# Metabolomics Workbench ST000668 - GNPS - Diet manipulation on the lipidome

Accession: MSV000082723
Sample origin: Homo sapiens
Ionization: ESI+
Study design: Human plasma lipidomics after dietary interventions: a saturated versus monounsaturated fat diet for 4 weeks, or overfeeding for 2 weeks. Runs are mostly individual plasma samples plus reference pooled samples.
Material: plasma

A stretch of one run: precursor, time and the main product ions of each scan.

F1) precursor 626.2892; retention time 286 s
strong (>30%): 509.1817 565.2467
medium (5-30%): 223.0505 241.0605 279.1130 335.1766 397.0596 453.1193 569.2403
weak (<5%): 215.1415

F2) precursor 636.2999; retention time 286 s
strong (>30%): 509.1811 565.2459
medium (5-30%): 223.0503 279.1149 335.1740 397.0542 453.1190 569.2391 625.3068
weak (<5%): 271.2017

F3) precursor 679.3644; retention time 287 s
strong (>30%): 679.3615
medium (5-30%): 59.0627 621.3076 666.3652 673.5225
weak (<5%): 184.0725 509.1822 565.2454

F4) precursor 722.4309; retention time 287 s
strong (>30%): 621.3081 679.3608 722.4274
medium (5-30%): 102.1284
weak (<5%): 666.3639

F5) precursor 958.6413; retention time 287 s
strong (>30%): 621.3080 958.6404
medium (5-30%): 509.1829 565.2424 679.3604 722.4263

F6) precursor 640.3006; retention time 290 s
strong (>30%): 623.3148
medium (5-30%): 510.1880 511.1910 567.2535
weak (<5%): 622.3124

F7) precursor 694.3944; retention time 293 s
strong (>30%): 643.2925
medium (5-30%): 579.5342 694.3986

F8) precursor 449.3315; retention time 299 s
strong (>30%): 59.0620 413.2653
medium (5-30%): 301.1404 449.3354

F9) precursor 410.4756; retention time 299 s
strong (>30%): 149.0231
medium (5-30%): 167.0333 391.2843 410.4725
weak (<5%): 279.1588

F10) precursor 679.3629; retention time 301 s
strong (>30%): 621.3086 666.3668 679.3627
medium (5-30%): 59.0625
weak (<5%): 509.1837 565.2457

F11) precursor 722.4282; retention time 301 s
strong (>30%): 679.3621 708.4136
medium (5-30%): 621.3095 666.3654 722.4270

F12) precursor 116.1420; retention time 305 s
strong (>30%): 74.0976 116.1418
medium (5-30%): 74.1121

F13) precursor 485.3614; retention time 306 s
strong (>30%): 354.3715 458.4189 485.3580
medium (5-30%): 149.0231 174.1477 325.3108 391.2842 428.3859 436.3427 446.3855

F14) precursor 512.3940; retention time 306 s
strong (>30%): 354.3737 458.4178 485.3602
medium (5-30%): 174.1514 325.3077 391.2863 428.3877 436.3414 446.3961 492.4052

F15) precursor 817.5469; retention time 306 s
strong (>30%): 184.0721 717.5532 780.5511 798.5610
medium (5-30%): 354.3709 391.2836 458.4164 485.3600 688.3899 817.5501

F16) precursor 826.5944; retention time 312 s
strong (>30%): 184.0729 697.5234 758.5681 808.5816 826.5898
medium (5-30%): 436.3396 514.4581 638.4504 698.5272

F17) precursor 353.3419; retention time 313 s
strong (>30%): 350.3421
medium (5-30%): 69.0718 127.0869 149.0263 154.1190 156.1308 196.1655 350.3668
weak (<5%): 133.0948 156.0735

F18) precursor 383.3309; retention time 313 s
strong (>30%): 352.3551 353.3542 383.3299
medium (5-30%): 350.3374

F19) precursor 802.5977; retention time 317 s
strong (>30%): 784.5843 802.5941
medium (5-30%): 184.0731 701.5557
weak (<5%): 766.5704

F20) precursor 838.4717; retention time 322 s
strong (>30%): 638.4515 697.5223
medium (5-30%): 514.4587 838.4732

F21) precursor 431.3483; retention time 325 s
strong (>30%): 165.0902 340.3553 366.3710 429.3715 431.3506
medium (5-30%): 151.0771 163.1113 167.0686 349.3426 411.4207

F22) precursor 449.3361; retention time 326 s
strong (>30%): 59.0628 149.0230 340.3558 429.3755 436.3408
medium (5-30%): 165.0906 366.3794 391.2841 431.3509 449.3353

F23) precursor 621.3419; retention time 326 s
strong (>30%): 621.3452
medium (5-30%): 149.0234 340.3575 366.3715 391.2864 415.1769 429.3701 431.3540 436.3448 447.3498

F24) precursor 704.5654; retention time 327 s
strong (>30%): 184.0734 701.5582
medium (5-30%): 704.5670

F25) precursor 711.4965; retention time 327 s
strong (>30%): 701.5578 704.5663 711.4931
medium (5-30%): 59.0625 184.0728 185.0757
weak (<5%): 186.0769

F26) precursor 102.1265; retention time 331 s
strong (>30%): 60.0460 60.0831 102.1286

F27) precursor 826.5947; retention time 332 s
strong (>30%): 184.0730 778.5371 804.5518 808.5831 826.5930
medium (5-30%): 754.5375 758.5658 776.2313 778.2297 804.2614

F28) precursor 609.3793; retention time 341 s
strong (>30%): 439.2019 495.2624 551.3287
medium (5-30%): 59.0623 327.0815 383.1392 609.3712
weak (<5%): 383.1617 568.3568

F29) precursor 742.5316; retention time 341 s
strong (>30%): 184.0729 730.5371
medium (5-30%): 719.5687 742.5355
weak (<5%): 551.3267

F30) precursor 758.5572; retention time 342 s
strong (>30%): 184.0731 754.5364
medium (5-30%): 730.5320 758.5662
